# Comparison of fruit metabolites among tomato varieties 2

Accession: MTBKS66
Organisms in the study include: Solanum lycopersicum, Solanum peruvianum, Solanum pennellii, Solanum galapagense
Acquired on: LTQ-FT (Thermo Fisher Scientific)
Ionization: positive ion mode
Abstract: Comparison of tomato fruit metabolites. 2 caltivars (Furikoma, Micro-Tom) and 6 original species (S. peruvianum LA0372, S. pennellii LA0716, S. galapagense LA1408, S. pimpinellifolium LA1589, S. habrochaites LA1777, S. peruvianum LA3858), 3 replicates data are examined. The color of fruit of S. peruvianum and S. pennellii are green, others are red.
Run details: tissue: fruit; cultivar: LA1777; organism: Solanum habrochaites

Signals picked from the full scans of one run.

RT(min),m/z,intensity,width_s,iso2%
39.63,266.233,2.8e4,8,-
39.63,520.354,1.4e4,10,-
39.63,143.118,1.0e4,74,-
39.63,685.482,9.8e3,21,-
39.65,520.333,7.0e4,13,-
39.68,760.574,9.5e3,44,-
39.71,779.544,7.6e3,19,-
39.71,782.553,6.6e3,10,-
39.74,142.098,2.0e4,15,-
39.74,1124.642,8.6e3,40,-
39.76,1101.661,1.3e4,16,-
39.79,309.998,2.2e4,37,-
39.79,755.570,2.0e4,132,-
39.79,1118.688,9.8e3,49,-
39.83,253.086,1.9e4,32,-
39.83,541.617,1.4e4,81,-
39.83,610.214,9.7e3,32,-
39.83,786.586,5.9e3,9,-
39.83,540.628,5.4e3,21,-
39.85,810.399,3.2e4,218,-
39.85,812.420,1.1e4,53,-
39.85,1139.617,6.4e3,14,-
39.89,540.933,7.8e3,21,-
39.91,934.648,9.0e3,31,-
39.91,759.556,5.3e3,13,-
39.91,756.536,5.0e3,26,-
39.94,454.287,8.2e4,12,-
39.97,380.041,8.7e3,57,-
39.97,810.450,8.1e3,22,-
39.97,625.278,7.9e3,9,-
39.97,540.957,6.5e3,14,-
40.00,469.348,1.2e4,109,-
40.00,806.556,5.0e3,9,-
40.03,236.184,8.2e4,19,-
40.03,311.222,4.9e4,7,-
40.03,266.233,3.2e4,31,-
40.03,327.272,1.2e4,44,-
40.03,785.592,7.9e3,18,-
40.06,317.196,2.8e4,9,-
40.06,224.186,9.1e3,20,-
40.06,376.050,7.4e3,88,-
40.09,1254.537,8.2e3,20,-
40.13,668.387,1.8e4,8,-
40.16,545.945,1.2e4,34,-
40.22,142.098,2.3e4,40,-
40.22,382.030,2.0e4,52,-
40.22,338.342,1.2e4,25,-
40.26,541.282,3.9e4,250,-
40.26,540.604,2.0e4,62,-
40.26,836.494,1.2e4,14,-
40.26,609.311,8.0e3,75,-
40.29,215.849,8.7e3,12,-
40.39,836.539,2.7e4,292,-
40.39,934.647,9.1e3,14,-
40.43,239.212,9.3e3,32,-
40.43,611.276,8.2e3,34,-
40.43,376.022,6.6e3,20,-
40.46,1124.649,8.9e3,16,-
40.46,235.175,7.9e3,80,-
40.49,888.535,1.5e4,12,-
40.49,812.422,1.3e4,27,-
40.49,837.543,9.5e3,12,-
40.49,758.588,8.5e3,24,-
40.49,778.541,8.1e3,16,-
40.53,755.425,2.5e4,12,-
40.53,756.574,9.4e3,50,-
40.53,610.213,7.1e3,52,-
40.56,772.451,2.0e4,23,-
40.56,737.414,1.9e4,27,-
40.56,757.561,1.0e4,31,-
40.59,380.042,8.7e3,85,-
40.59,143.118,8.1e3,31,-
40.59,311.995,8.1e3,17,-
40.62,236.178,5.5e3,16,-
40.66,309.998,2.5e4,45,-
40.66,541.274,6.7e3,12,-
40.69,917.622,1.3e4,31,-
40.69,540.622,1.2e4,58,-
40.72,266.233,3.1e4,47,-
40.72,249.206,2.9e4,29,-
40.72,673.482,9.1e3,23,-
40.75,308.001,2.2e4,29,-
40.75,540.939,1.4e4,103,-
40.85,253.086,1.3e4,36,-
40.88,685.482,1.2e4,19,-
40.88,785.591,9.8e3,13,-
40.94,309.998,2.2e4,19,-
40.97,786.586,6.5e3,27,-
41.00,541.617,1.3e4,46,-
41.04,249.206,2.5e4,15,-
41.04,142.098,1.8e4,13,-
41.04,760.574,9.4e3,45,-
41.04,540.956,9.4e3,59,-
41.04,224.186,7.5e3,28,-
41.07,480.310,2.5e4,13,-
41.07,143.118,6.8e3,26,-
41.07,787.586,6.0e3,13,-
41.10,380.042,7.2e3,49,-
41.13,376.050,6.4e3,28,-
41.16,266.233,2.7e4,28,-
